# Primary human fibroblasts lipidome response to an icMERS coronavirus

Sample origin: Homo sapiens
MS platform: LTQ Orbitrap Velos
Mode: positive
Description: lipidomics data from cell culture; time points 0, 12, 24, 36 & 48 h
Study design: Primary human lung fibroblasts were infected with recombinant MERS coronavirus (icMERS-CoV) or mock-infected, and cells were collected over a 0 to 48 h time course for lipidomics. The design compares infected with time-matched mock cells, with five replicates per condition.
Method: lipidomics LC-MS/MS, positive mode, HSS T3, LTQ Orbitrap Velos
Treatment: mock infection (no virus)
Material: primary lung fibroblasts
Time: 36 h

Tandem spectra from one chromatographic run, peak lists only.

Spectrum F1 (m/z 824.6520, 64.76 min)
184.0231/1.000; 765.6465/0.495; 683.7709/0.114; 641.6837/0.075;
184.9882/0.043

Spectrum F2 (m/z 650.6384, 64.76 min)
632.6338/1.000; 284.2947/0.395; 266.2844/0.205; 614.6230/0.077;
302.3051/0.073

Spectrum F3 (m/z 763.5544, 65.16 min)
184.0735/1.000; 185.0771/0.239; 186.0777/0.105

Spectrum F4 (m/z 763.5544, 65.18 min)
184.0097/1.000; 719.6774/0.246; 184.9856/0.236; 579.6226/0.099;
705.6820/0.091; 185.9846/0.077; 746.8255/0.073; 623.5728/0.056;
640.7911/0.049

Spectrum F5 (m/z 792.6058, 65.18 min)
184.0733/1.000; 185.0769/0.179; 186.0774/0.151; 124.9997/0.083

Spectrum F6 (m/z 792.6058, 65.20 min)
183.9941/1.000; 607.6564/0.898; 651.5568/0.450; 184.9921/0.315;
733.6935/0.268; 606.8005/0.215; 185.9938/0.190; 774.8753/0.148;
773.8643/0.125; 667.8507/0.125; 605.6778/0.113; 762.7186/0.104;
732.6703/0.092; 668.7524/0.088

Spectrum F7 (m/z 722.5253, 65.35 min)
184.0204/1.000; 705.7327/0.492; 635.7077/0.385; 184.9935/0.366;
704.7732/0.331; 599.7318/0.266; 595.5527/0.147; 581.4215/0.128;
703.7693/0.109; 687.8103/0.094; 186.0555/0.087; 664.7860/0.087;
594.5526/0.078; 596.5757/0.074

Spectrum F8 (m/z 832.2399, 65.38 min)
355.0701/1.000; 221.0845/0.459; 281.0512/0.423; 299.0618/0.373;
149.0449/0.313; 415.0367/0.243; 341.0176/0.231; 285.0097/0.229;
359.0285/0.219; 184.0734/0.200; 225.0431/0.187; 239.0951/0.162;
400.9846/0.115; 344.9766/0.093

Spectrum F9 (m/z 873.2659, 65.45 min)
813.7413/1.000; 184.0693/0.636; 814.7219/0.569; 854.9438/0.334;
687.9271/0.274; 855.8437/0.268; 812.8545/0.154; 688.7615/0.153;
689.6808/0.084; 599.7336/0.075; 492.5536/0.073; 506.4326/0.069;
490.5054/0.068; 309.3482/0.060

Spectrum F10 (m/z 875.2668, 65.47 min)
733.7824/1.000; 831.7131/0.938; 816.7308/0.583; 832.8469/0.563;
734.8297/0.536; 184.0331/0.450; 815.7442/0.349; 637.4780/0.301;
857.0123/0.238; 689.7950/0.236; 639.5645/0.227; 601.6995/0.196;
692.8620/0.191; 857.9512/0.190

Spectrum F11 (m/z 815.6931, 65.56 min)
184.0089/1.000; 797.8198/0.184; 184.9849/0.136

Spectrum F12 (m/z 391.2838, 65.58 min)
279.1184/1.000; 148.9790/0.970; 113.0763/0.322; 166.9502/0.239;
260.9940/0.145; 373.3976/0.053

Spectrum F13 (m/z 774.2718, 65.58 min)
184.0736/1.000; 221.0847/0.436; 225.0433/0.366; 149.0450/0.323;
239.0953/0.164; 281.0514/0.153; 299.0621/0.135; 222.0853/0.108;
223.0813/0.108; 227.0394/0.098; 226.0434/0.097; 283.0488/0.072;
207.0326/0.067; 124.9999/0.064

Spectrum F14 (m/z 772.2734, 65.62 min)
221.0845/1.000; 184.0735/0.839; 225.0432/0.668; 149.0450/0.499;
239.0952/0.392; 281.0513/0.368; 299.0620/0.344; 295.1032/0.265;
207.0325/0.131; 355.0703/0.115; 369.1222/0.108; 147.0657/0.082;
167.0555/0.082; 209.0117/0.043

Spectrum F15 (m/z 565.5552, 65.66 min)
309.3468/1.000; 297.2887/0.483; 253.2688/0.482; 291.3091/0.477;
169.1201/0.305; 183.1525/0.254; 155.1052/0.220; 239.1952/0.218;
197.1677/0.211; 547.6534/0.194; 141.1241/0.183; 537.6669/0.182;
113.0143/0.156; 127.0393/0.156

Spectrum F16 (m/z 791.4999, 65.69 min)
184.0734/1.000; 185.0770/0.211; 186.0778/0.110; 124.9998/0.084

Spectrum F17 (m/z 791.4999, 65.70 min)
184.0041/1.000; 435.4862/0.259; 606.6458/0.226; 184.9868/0.208;
417.4725/0.147; 185.9945/0.092; 772.7513/0.084; 773.9108/0.065;
322.0073/0.061; 666.7553/0.040

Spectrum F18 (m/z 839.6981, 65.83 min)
184.0244/1.000; 780.7488/0.385; 821.7740/0.297; 792.6603/0.165;
779.7040/0.109; 762.6665/0.070

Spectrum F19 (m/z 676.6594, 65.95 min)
658.7577/1.000; 659.5432/0.088

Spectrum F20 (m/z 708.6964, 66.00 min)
650.6760/1.000; 663.5744/0.907; 632.7565/0.626; 409.4813/0.148;
603.6687/0.130; 691.8560/0.121; 690.8068/0.107; 184.1330/0.090;
645.8943/0.048; 607.5336/0.047; 652.6294/0.042

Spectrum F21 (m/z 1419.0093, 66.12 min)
1400.6036/1.000; 1344.2891/0.839; 845.6069/0.838; 1401.4471/0.645;
557.8203/0.558; 825.7197/0.529; 519.5488/0.520; 1312.8849/0.507;
575.6003/0.502; 1216.1083/0.472; 872.6190/0.441; 1234.1301/0.407;
771.0372/0.407; 1386.1226/0.400

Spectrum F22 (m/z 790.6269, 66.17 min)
184.0386/1.000; 605.7045/0.216; 185.0003/0.190; 772.8650/0.053;
666.7563/0.053; 186.0149/0.050

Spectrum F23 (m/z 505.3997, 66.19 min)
488.5280/1.000; 151.0526/0.376; 421.4106/0.298; 137.0512/0.221;
123.0794/0.205; 193.1545/0.181; 267.2989/0.173; 449.7344/0.167;
165.1773/0.155; 235.2354/0.150; 497.2124/0.128; 323.3725/0.120;
125.1346/0.115; 109.0829/0.114

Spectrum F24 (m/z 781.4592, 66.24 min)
407.4346/1.000; 389.4564/0.377; 764.5501/0.174; 340.0417/0.158;
763.8683/0.073

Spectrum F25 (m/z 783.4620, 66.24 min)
184.0732/1.000; 146.9817/0.724; 599.5009/0.404; 600.5058/0.304;
577.5119/0.194; 723.4916/0.169; 724.4977/0.135; 578.5206/0.119;
95.0854/0.101; 340.0007/0.087; 583.1194/0.075; 185.0785/0.070;
676.5336/0.063; 147.9274/0.063

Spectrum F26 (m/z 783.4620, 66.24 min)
407.4711/1.000; 723.6192/0.817; 408.4968/0.797; 409.5029/0.728;
766.4990/0.562; 724.6302/0.493; 390.4534/0.318; 765.5402/0.291;
340.0249/0.181; 599.6143/0.140; 342.0973/0.130; 184.0606/0.102;
764.2513/0.088; 600.6653/0.063

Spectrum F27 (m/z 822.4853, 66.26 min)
184.0242/1.000; 763.7083/0.396; 762.7173/0.118; 642.8942/0.070;
462.5348/0.062; 804.9677/0.042

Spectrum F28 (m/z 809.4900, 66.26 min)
626.5839/1.000; 184.0734/0.819; 750.5781/0.433; 146.9818/0.258;
625.5148/0.089; 603.5342/0.055; 185.0771/0.040

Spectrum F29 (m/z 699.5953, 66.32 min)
429.3752/1.000; 681.7219/0.473; 357.3235/0.457; 375.3095/0.157;
680.8530/0.046

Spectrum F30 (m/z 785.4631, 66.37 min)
725.5938/1.000; 184.0694/0.678; 726.6278/0.599; 767.6995/0.277;
409.4995/0.220; 391.4581/0.137; 601.7122/0.135; 768.6808/0.109;
390.4471/0.089; 766.6860/0.080; 389.3599/0.068; 392.4573/0.058;
342.0255/0.055; 724.5959/0.055

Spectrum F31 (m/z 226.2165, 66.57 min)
166.1442/1.000; 208.1191/0.702; 72.1033/0.405; 141.1264/0.366;
167.0830/0.337; 209.1623/0.243; 180.1462/0.128; 154.1356/0.116;
167.9957/0.090; 138.1575/0.089; 198.2549/0.068; 184.1486/0.067;
123.1069/0.066; 185.0023/0.062

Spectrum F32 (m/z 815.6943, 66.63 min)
184.0012/1.000; 797.8638/0.182; 184.9918/0.138

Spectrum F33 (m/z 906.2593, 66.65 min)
355.0701/1.000; 359.0285/0.783; 341.0178/0.748; 221.0845/0.697;
149.0449/0.490; 281.0512/0.488; 299.0618/0.438; 225.0431/0.426;
285.0097/0.347; 429.0886/0.283; 239.0951/0.275; 400.9847/0.211;
415.0367/0.207; 266.9987/0.112

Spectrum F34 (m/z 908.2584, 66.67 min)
355.0702/1.000; 221.0845/0.941; 149.0450/0.731; 359.0288/0.714;
341.0176/0.695; 357.0678/0.592; 225.0431/0.585; 281.0513/0.571;
299.0619/0.516; 356.0706/0.457; 361.0262/0.419; 285.0097/0.387;
239.0951/0.362; 360.0288/0.358

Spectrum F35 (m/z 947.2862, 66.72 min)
887.8514/1.000; 888.8449/0.572; 862.8701/0.544; 861.8243/0.519;
886.9209/0.423; 929.0759/0.395; 930.0246/0.330; 492.4695/0.268;
912.0126/0.228; 764.7281/0.211; 905.5875/0.178; 816.9193/0.168;
763.9101/0.125; 784.8245/0.122

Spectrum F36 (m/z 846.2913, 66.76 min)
221.0845/1.000; 225.0431/0.777; 149.0449/0.495; 239.0951/0.418;
184.0735/0.385; 281.0512/0.382; 299.0619/0.344; 295.1031/0.235;
207.0325/0.143; 355.0700/0.133; 787.5612/0.114; 167.0555/0.088;
147.0657/0.085; 369.1215/0.080

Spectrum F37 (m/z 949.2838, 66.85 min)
889.9022/1.000; 864.9233/0.409; 932.0311/0.340; 890.7761/0.303;
863.7610/0.254; 931.0413/0.224; 939.9956/0.167; 888.8070/0.161;
766.9268/0.156; 817.9680/0.151; 264.2865/0.147; 492.5236/0.145;
502.7216/0.131; 891.9309/0.093

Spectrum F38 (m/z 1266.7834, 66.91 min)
1250.2573/1.000; 1208.3812/0.581; 832.9529/0.295; 1120.4833/0.267;
1249.3071/0.252; 846.9504/0.241; 1164.1451/0.235; 1084.8988/0.224;
1116.3156/0.222; 645.7187/0.219; 1068.2811/0.216; 1154.0496/0.212;
684.8624/0.197; 910.9547/0.194

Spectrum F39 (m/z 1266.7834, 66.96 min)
1248.2517/1.000; 935.1144/0.824; 640.6891/0.719; 684.9055/0.687;
1206.7302/0.662; 613.5858/0.658; 1066.0979/0.577; 1232.1660/0.566;
1249.1487/0.565; 1250.3232/0.545; 970.8159/0.525; 547.4924/0.522;
890.8394/0.484; 897.1796/0.423

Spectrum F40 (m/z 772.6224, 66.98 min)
184.0319/1.000; 712.7194/0.331; 713.7641/0.267; 754.9596/0.084;
504.4247/0.068; 631.7925/0.063

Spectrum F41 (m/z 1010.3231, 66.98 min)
237.0792/1.000; 311.0959/0.082; 578.6552/0.081; 698.5998/0.079;
391.1274/0.078; 226.9823/0.077; 672.1118/0.076; 268.8075/0.075;
465.8281/0.074; 346.0581/0.074; 493.0266/0.073; 427.1302/0.067;
129.0421/0.065; 765.0779/0.064

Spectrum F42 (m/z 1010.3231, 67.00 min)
992.9550/1.000; 237.1350/0.959; 950.8459/0.928; 992.1155/0.637;
603.5848/0.391; 925.8458/0.276; 371.1720/0.259; 975.1639/0.220;
849.9517/0.219; 920.9463/0.205; 952.0775/0.195; 608.0922/0.194;
936.8153/0.194; 994.0190/0.194

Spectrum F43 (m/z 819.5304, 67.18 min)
184.0733/1.000; 185.0770/0.242; 186.0775/0.104

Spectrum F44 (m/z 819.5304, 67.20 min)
760.6583/1.000; 463.5059/0.868; 634.7686/0.467; 183.9982/0.417;
801.9078/0.230; 759.7177/0.225; 802.7139/0.193; 790.2692/0.179;
800.8122/0.167; 678.8657/0.156; 504.5637/0.132; 185.0764/0.117;
517.0162/0.113; 677.1652/0.111

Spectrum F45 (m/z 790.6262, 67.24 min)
184.0142/1.000; 605.6904/0.371; 184.9896/0.133; 666.7285/0.107;
649.8601/0.054; 772.8831/0.045; 185.9828/0.041

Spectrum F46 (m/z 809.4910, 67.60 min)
435.4958/1.000; 750.7411/0.480; 749.6802/0.165; 340.0498/0.162;
792.6139/0.109; 791.9556/0.060

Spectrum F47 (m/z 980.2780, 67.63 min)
355.0699/1.000; 221.0843/0.981; 281.0510/0.972; 359.0284/0.961;
341.0175/0.900; 299.0617/0.897; 149.0448/0.836; 225.0429/0.700;
415.0365/0.449; 285.0095/0.419; 239.0949/0.406; 429.0891/0.225;
344.9760/0.215; 400.9844/0.180

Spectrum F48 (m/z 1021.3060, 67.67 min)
962.7559/1.000; 961.6553/0.495; 1003.0681/0.339; 524.6942/0.325;
390.0803/0.258; 331.0239/0.241; 1004.1549/0.235; 837.7050/0.206;
525.6704/0.198; 960.9249/0.187; 934.1966/0.125; 497.7327/0.119;
814.6956/0.110; 960.1896/0.092

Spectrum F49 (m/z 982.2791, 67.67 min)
221.0844/1.000; 149.0448/0.968; 281.0512/0.892; 299.0618/0.766;
359.0285/0.740; 355.0702/0.706; 341.0176/0.685; 225.0430/0.650;
357.0678/0.362; 356.0701/0.348; 285.0093/0.338; 239.0951/0.328;
415.0364/0.325; 361.0256/0.312

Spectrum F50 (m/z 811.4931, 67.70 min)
184.0733/1.000; 627.5267/0.165; 146.9815/0.155; 340.0066/0.100;
341.9977/0.077; 751.6002/0.072; 605.5506/0.061; 628.5251/0.060;
625.2932/0.043; 720.2468/0.042

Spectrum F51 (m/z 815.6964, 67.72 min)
184.0431/1.000; 797.8050/0.233; 184.9720/0.077

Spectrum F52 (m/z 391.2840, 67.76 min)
148.9689/1.000; 279.1513/0.973; 113.0398/0.302; 166.9724/0.219;
261.0337/0.168; 71.0569/0.111

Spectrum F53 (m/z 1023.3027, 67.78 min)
1005.1635/1.000; 963.7087/0.634; 1006.0540/0.435; 964.6606/0.297;
962.9047/0.276; 390.0603/0.201; 997.2340/0.143; 743.4846/0.137;
961.4286/0.137; 620.6902/0.132; 968.1564/0.127; 909.8812/0.123;
938.7689/0.119; 740.9197/0.113

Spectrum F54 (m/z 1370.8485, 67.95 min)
1353.6959/1.000; 1354.3108/0.797; 1312.5209/0.568; 846.9812/0.544;
1333.1011/0.494; 1355.6011/0.408; 1006.3911/0.397; 1308.5510/0.360;
730.5509/0.347; 388.4803/0.280; 1249.9021/0.275; 605.5474/0.264;
1241.9579/0.260; 950.0629/0.246

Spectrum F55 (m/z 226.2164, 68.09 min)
166.1015/1.000; 208.1152/0.632; 100.1022/0.394; 141.1725/0.244;
167.1410/0.242; 180.0929/0.197; 209.1269/0.156; 185.0663/0.125;
184.1266/0.100; 193.2181/0.087; 182.2020/0.078; 150.1429/0.067;
168.1678/0.050; 138.1232/0.043

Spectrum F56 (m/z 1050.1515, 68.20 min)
525.5798/1.000; 524.5762/0.509; 526.5830/0.496

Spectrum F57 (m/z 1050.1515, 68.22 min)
525.7308/1.000; 526.6875/0.517; 524.7488/0.511

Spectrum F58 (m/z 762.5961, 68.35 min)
184.0062/1.000; 185.0248/0.117; 744.8431/0.077; 577.6959/0.076;
745.7478/0.052; 621.7144/0.041

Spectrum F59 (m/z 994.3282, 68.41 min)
221.0843/1.000; 225.0429/0.880; 149.0448/0.576; 239.0951/0.394;
184.0735/0.378; 299.0613/0.348; 281.0508/0.347; 222.0840/0.192;
226.0425/0.158; 295.1037/0.152; 207.0310/0.136; 282.0517/0.118;
300.0623/0.111; 240.0956/0.104

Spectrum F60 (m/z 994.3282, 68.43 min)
221.0843/1.000; 225.0431/0.692; 149.0448/0.463; 299.0615/0.365;
281.0514/0.359; 239.0951/0.345; 295.1035/0.178; 207.0321/0.144;
355.0702/0.114; 167.0553/0.085; 184.0730/0.072; 147.0652/0.070;
369.1204/0.068; 209.0110/0.055

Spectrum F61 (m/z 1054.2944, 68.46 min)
355.0698/1.000; 221.0843/0.895; 281.0509/0.803; 149.0448/0.732;
299.0616/0.668; 225.0429/0.615; 359.0283/0.531; 341.0173/0.516;
356.0699/0.468; 285.0094/0.426; 239.0949/0.342; 415.0367/0.311;
282.0514/0.262; 300.0622/0.246

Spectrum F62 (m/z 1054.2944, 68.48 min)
149.0447/1.000; 281.0510/0.969; 221.0843/0.949; 299.0616/0.925;
225.0429/0.871; 285.0096/0.738; 341.0174/0.613; 359.0283/0.612;
355.0698/0.502; 239.0950/0.366; 344.9766/0.335; 400.9844/0.288;
266.9988/0.273; 167.0553/0.183

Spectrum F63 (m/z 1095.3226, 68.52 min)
1077.0979/1.000; 1078.0596/0.532; 1059.6010/0.204; 490.5726/0.199;
1011.0347/0.192; 920.3735/0.185; 1034.3485/0.172; 487.4692/0.161;
1038.2292/0.145; 1036.0055/0.138; 491.5361/0.136; 781.6360/0.121;
905.4636/0.114; 603.6927/0.108

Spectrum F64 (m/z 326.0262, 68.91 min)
266.0440/1.000; 267.0693/0.448; 309.3118/0.252; 308.3270/0.243;
307.2994/0.113; 265.1978/0.086; 290.3261/0.059; 284.2698/0.055;
227.1530/0.046

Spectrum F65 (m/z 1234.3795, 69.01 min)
1216.2739/1.000; 1217.1302/0.768; 311.1696/0.698; 606.8718/0.566;
838.8641/0.502; 1214.9695/0.497; 848.3749/0.483; 1201.8135/0.482;
532.8687/0.481; 386.1850/0.480; 643.3595/0.440; 519.4204/0.395;
415.4883/0.371; 798.7314/0.365

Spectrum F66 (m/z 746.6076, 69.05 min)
183.9868/1.000; 605.6551/0.518; 728.8237/0.090

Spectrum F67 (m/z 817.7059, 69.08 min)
184.0003/1.000; 185.0128/0.256; 799.8223/0.250; 186.0025/0.069

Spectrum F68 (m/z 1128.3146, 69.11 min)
221.0844/1.000; 355.0702/0.881; 149.0448/0.780; 281.0511/0.743;
225.0431/0.703; 299.0618/0.682; 359.0285/0.681; 341.0176/0.657;
285.0097/0.497; 356.0704/0.403; 239.0951/0.390; 360.0288/0.290;
342.0183/0.288; 415.0367/0.270

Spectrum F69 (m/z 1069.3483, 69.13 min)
221.0842/1.000; 225.0428/0.825; 149.0448/0.562; 239.0949/0.387;
281.0507/0.348; 299.0617/0.314; 207.0329/0.200; 226.0436/0.193;
222.0853/0.184; 223.0812/0.143; 300.0632/0.135; 227.0398/0.135;
295.1034/0.125; 147.0655/0.116

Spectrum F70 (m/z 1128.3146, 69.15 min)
149.0449/1.000; 221.0844/0.909; 281.0511/0.887; 225.0430/0.874;
299.0617/0.869; 285.0097/0.793; 359.0285/0.729; 341.0176/0.690;
355.0700/0.468; 239.0950/0.373; 400.9850/0.337; 344.9764/0.324;
266.9990/0.319; 207.0326/0.191

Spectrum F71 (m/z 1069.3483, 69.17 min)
221.0843/1.000; 225.0430/0.708; 149.0447/0.455; 281.0510/0.380;
239.0949/0.377; 299.0626/0.317; 222.0862/0.210; 226.0425/0.194;
295.1029/0.149; 207.0314/0.129; 300.0597/0.127; 282.0515/0.100;
296.1047/0.081; 240.0954/0.080

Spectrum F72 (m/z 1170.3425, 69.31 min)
919.6549/1.000; 1112.8352/0.667; 837.8189/0.516; 532.5147/0.502;
1111.1173/0.430; 899.6624/0.368; 1139.5687/0.358; 1154.3860/0.346;
745.9432/0.313; 610.6491/0.307; 1083.1012/0.295; 799.0159/0.271;
1153.3031/0.269; 1021.8093/0.265

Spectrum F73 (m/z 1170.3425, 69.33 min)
1152.2736/1.000; 1110.2939/0.263; 546.7588/0.244; 1153.1642/0.241;
982.3807/0.196; 424.2596/0.155; 971.7037/0.148; 532.6131/0.138;
931.7385/0.127; 524.5484/0.119; 835.9639/0.116; 1132.9901/0.114;
519.5096/0.113; 1088.4480/0.111

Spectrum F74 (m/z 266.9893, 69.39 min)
249.3000/1.000; 169.1492/0.351; 207.0980/0.308; 209.2195/0.213;
191.1714/0.207; 109.0867/0.151; 123.1126/0.143; 179.1832/0.138;
206.2091/0.125; 97.1100/0.114; 193.2222/0.098; 183.1543/0.092;
211.1250/0.091; 197.1770/0.088

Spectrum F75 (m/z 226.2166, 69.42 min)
208.1244/1.000; 166.1256/0.950; 86.0813/0.950; 167.1425/0.298;
168.1795/0.237; 123.1599/0.206; 180.1359/0.191; 155.0898/0.157;
141.1669/0.139; 136.1070/0.136; 184.1991/0.103; 127.0642/0.093;
156.1088/0.087; 194.1894/0.081

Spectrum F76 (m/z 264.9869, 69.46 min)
222.9769/1.000; 264.9871/0.788; 223.9781/0.732; 224.9789/0.256;
221.9927/0.052

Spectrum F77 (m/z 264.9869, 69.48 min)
247.1740/1.000; 132.1061/0.530; 133.1387/0.244; 207.1921/0.170;
248.2524/0.139; 246.2917/0.132; 180.9991/0.122; 206.1689/0.121;
205.0848/0.120; 137.1161/0.109; 151.1643/0.101; 223.1578/0.100;
134.1270/0.092; 237.3015/0.087

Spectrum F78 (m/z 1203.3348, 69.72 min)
429.1342/1.000; 355.0706/0.609; 430.0960/0.500; 280.9929/0.448;
431.1040/0.358; 503.0980/0.357; 341.0021/0.323; 505.1368/0.268;
504.1986/0.249; 1187.4128/0.204; 356.1971/0.190; 357.0628/0.160;
342.0211/0.131; 1186.4352/0.128

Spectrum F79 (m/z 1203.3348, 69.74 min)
429.0654/1.000; 355.0572/0.613; 430.1050/0.590; 280.9894/0.413;
503.1583/0.392; 341.0758/0.334; 504.1533/0.319; 356.0857/0.256;
1186.4254/0.127; 650.8591/0.121; 325.0846/0.116; 282.0358/0.112;
298.9928/0.104; 415.1160/0.097

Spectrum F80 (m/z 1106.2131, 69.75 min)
553.6115/1.000; 552.6088/0.607; 554.6145/0.442; 296.3315/0.064;
555.6164/0.054; 297.3349/0.044

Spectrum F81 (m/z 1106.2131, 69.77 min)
553.6493/1.000; 552.9611/0.866; 554.4572/0.310

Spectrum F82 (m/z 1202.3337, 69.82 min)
429.0866/1.000; 355.1155/0.509; 503.0988/0.479; 650.8132/0.382;
281.0374/0.250; 341.0444/0.248; 324.9830/0.090; 1185.3832/0.079;
267.0073/0.070; 268.9280/0.067; 359.0213/0.055; 415.0700/0.049;
295.1135/0.049; 1184.2001/0.041

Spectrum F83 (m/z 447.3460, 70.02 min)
289.1214/1.000; 141.0471/0.802; 307.1771/0.348; 85.0649/0.208;
99.0509/0.155; 148.9577/0.059

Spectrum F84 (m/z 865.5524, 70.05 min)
184.0733/1.000; 681.6368/0.772; 682.6451/0.555; 146.9816/0.283;
805.6289/0.275; 806.6344/0.260; 614.5277/0.199; 680.6310/0.093;
340.0043/0.092; 95.0851/0.063; 185.0781/0.061; 555.2693/0.057;
660.5975/0.044; 123.1161/0.044

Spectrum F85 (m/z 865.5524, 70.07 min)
806.7592/1.000; 805.8030/0.527; 807.7103/0.438; 491.6898/0.377;
847.9926/0.115; 552.7659/0.114; 682.7543/0.107; 804.8633/0.066;
848.7581/0.062; 780.6435/0.046

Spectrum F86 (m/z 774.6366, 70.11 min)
184.0082/1.000; 756.8782/0.095; 755.9550/0.075

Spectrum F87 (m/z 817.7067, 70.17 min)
183.9905/1.000; 799.7579/0.266; 184.9695/0.225; 185.9578/0.071

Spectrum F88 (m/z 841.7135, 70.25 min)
184.0004/1.000; 823.8137/0.322; 783.8000/0.108; 782.7851/0.107;
781.8285/0.053

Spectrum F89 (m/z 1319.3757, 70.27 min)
1301.1902/1.000; 1302.0546/0.402; 1091.4108/0.207; 979.9759/0.203;
553.8973/0.201; 1147.3901/0.162; 1241.3860/0.158; 1050.3668/0.156;
795.8782/0.135; 1262.3088/0.126; 1173.8843/0.125; 710.7987/0.124;
1261.1766/0.120; 1021.9448/0.116

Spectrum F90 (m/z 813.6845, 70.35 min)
183.9930/1.000; 795.7320/0.324; 753.6657/0.089; 559.6445/0.058;
557.5298/0.057; 571.5471/0.055; 754.7749/0.047

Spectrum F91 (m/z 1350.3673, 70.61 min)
429.0885/1.000; 355.0597/0.983; 430.0862/0.531; 503.1286/0.442;
341.0007/0.409; 356.0473/0.294; 325.0028/0.248; 280.9876/0.194;
342.0839/0.117; 504.2378/0.107; 415.1112/0.098; 358.9980/0.080;
1334.3782/0.075; 1333.4519/0.070
